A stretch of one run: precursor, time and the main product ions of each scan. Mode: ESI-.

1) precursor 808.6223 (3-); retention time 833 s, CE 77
214.0721 100
1093.1246 61
1829.1976 59
721.4999 57
274.1903 54
235.3957 54
417.1544 51
525.6255 47
243.9867 46
268.6889 41

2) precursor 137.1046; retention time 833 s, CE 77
137.1046 100
99.9259 45
94.9807 18
76.9705 16
74.0243 15
97.8980 12
131.8507 11
103.0177 11

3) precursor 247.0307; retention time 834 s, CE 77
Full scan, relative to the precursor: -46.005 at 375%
60.7538 100
50.6757 94
53.8666 86
124.0204 84
79.3837 84
81.4566 79

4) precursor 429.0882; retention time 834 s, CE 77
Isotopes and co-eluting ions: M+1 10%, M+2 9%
128.0355 100
143.0471 41
209.8126 23
272.0894 23
179.0450 22
57.9670 19

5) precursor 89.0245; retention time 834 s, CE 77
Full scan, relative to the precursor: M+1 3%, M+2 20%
89.0245 100
43.0189 40

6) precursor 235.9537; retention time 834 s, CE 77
59.0139 100
148.0465 67
169.8995 63
60.9962 58

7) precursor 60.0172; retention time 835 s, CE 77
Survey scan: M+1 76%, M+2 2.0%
60.0173 100

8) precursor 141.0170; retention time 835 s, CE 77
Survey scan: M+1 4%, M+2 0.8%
59.0139 100

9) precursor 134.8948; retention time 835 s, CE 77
134.8949 100
99.9259 10
117.0086 1

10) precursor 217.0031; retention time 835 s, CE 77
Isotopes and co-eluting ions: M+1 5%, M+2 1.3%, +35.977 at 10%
59.0139 100
174.9930 33
217.0017 7
57.0759 6
194.1220 5

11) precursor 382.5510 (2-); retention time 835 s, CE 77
134.0473 100
616.9912 60
219.6012 55
102.2888 54
247.5971 53
116.9478 50
123.6896 49

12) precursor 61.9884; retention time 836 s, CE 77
61.9885 100
45.9935 7

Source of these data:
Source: Escherichia coli
Instrument: Thermo Orbitrap Exploris 240
Run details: time: 4 h; material: bacterial cell pellet; dose: 4x MIC; strain: clinical isolate
Title: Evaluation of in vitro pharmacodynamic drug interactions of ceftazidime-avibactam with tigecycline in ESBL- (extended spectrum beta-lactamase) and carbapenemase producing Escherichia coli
